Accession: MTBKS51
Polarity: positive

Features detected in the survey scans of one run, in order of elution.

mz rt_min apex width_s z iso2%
595.565 15.53 6.2e1 5 - -
541.529 15.53 5.1e1 8 - -
498.489 15.54 1.2e2 33 - -
584.487 15.54 9.8e1 8 - -
516.438 15.54 8.6e1 17 - -
632.593 15.54 8.2e1 5 - -
615.480 15.54 8.1e1 4 - -
366.311 15.54 7.3e1 12 - -
676.647 15.54 5.8e1 6 - -
463.385 15.54 5.8e1 5 - -
672.513 15.54 5.3e1 4 - -
291.253 15.54 4.9e1 7 - -
778.518 15.54 4.6e1 5 - -
647.625 15.54 4.4e1 5 - -
620.586 15.55 1.1e2 20 - -
650.625 15.55 8.9e1 7 - -
746.541 15.55 7.0e1 38 - -
422.359 15.55 6.6e1 13 - -
794.561 15.55 6.4e1 10 - -
502.418 15.55 5.6e1 3 - -
442.427 15.55 5.2e1 12 - -
660.478 15.55 4.4e1 9 - -
574.508 15.56 1.3e2 5 - -
485.474 15.56 4.1e1 8 - -
702.664 15.56 3.8e1 7 - -
760.530 15.56 3.2e1 4 - -
251.186 15.56 3.1e1 5 - -
144.984 15.57 1.2e2 11 - -
526.522 15.57 1.1e2 6 1 -
504.440 15.57 1.1e2 38 - -
558.489 15.57 1.0e2 3 - -
424.359 15.57 1.0e2 22 - -
618.576 15.57 9.8e1 15 - -
533.470 15.57 9.4e1 33 - -
485.374 15.57 8.8e1 10 - -
470.456 15.57 8.7e1 18 - -
490.422 15.57 8.5e1 18 - -
511.495 15.57 7.1e1 3 - -
658.604 15.57 6.5e1 19 - -
100.013 15.57 6.3e1 2 - -
486.383 15.57 5.0e1 7 - -
633.596 15.57 5.0e1 5 - -
637.622 15.57 4.8e1 8 - -
541.538 15.57 4.7e1 3 - -
466.421 15.58 1.0e2 3 - -
487.368 15.58 8.5e1 5 - -
453.396 15.58 6.6e1 4 - -
585.481 15.58 6.3e1 7 - -
638.634 15.58 6.0e1 9 - -
458.354 15.58 3.6e1 7 - -
467.417 15.58 6.6e1 7 - -
429.304 15.58 4.4e1 12 - -
485.484 15.58 4.2e1 9 - -
498.391 15.59 9.4e1 5 - -
447.349 15.59 6.6e1 16 - -
585.490 15.59 6.2e1 4 - -
499.390 15.59 5.2e1 10 - -
542.539 15.59 4.8e1 7 - -
686.644 15.59 4.2e1 8 - -
412.381 15.59 3.7e1 6 - -
547.477 15.60 9.5e1 3 - -
366.316 15.60 8.6e1 6 - -
595.573 15.60 6.3e1 8 - -
647.608 15.60 4.9e1 7 - -
688.648 15.60 4.4e1 6 - -
471.352 15.60 4.1e1 3 - -
597.602 15.60 3.9e1 8 - -
692.671 15.60 3.7e1 4 - -
458.455 15.60 3.2e1 7 - -
466.415 15.61 1.1e2 3 - -
549.507 15.61 1.1e2 9 - -
452.401 15.61 1.0e2 14 - -
529.410 15.61 8.7e1 6 - -
476.403 15.61 7.1e1 24 - -
603.533 15.61 6.9e1 5 - -
513.500 15.61 6.8e1 4 - -
439.382 15.61 6.1e1 8 - -
421.345 15.61 5.8e1 8 - -
397.332 15.61 5.5e1 7 - -
469.442 15.61 5.1e1 10 - -
619.417 15.61 4.8e1 5 - -
313.234 15.61 4.6e1 6 - -
461.372 15.61 4.5e1 4 - -
583.483 15.61 4.0e1 5 - -
365.281 15.61 3.7e1 8 - -
217.103 15.61 3.3e1 7 - -
650.637 15.62 7.0e1 5 - -
462.391 15.62 5.3e1 6 - -
654.579 15.62 5.1e1 3 - -
661.630 15.62 4.2e1 8 - -
696.618 15.62 3.8e1 7 - -
795.526 15.62 3.8e1 8 - -
302.895 15.62 3.3e1 4 - -
156.991 15.62 3.1e1 6 - -
543.439 15.63 8.0e1 11 - -
660.614 15.63 7.5e1 6 - -
473.351 15.63 7.2e1 7 - -
515.414 15.63 6.2e1 7 - -
501.391 15.63 5.3e1 4 - -
663.456 15.63 5.3e1 9 - -
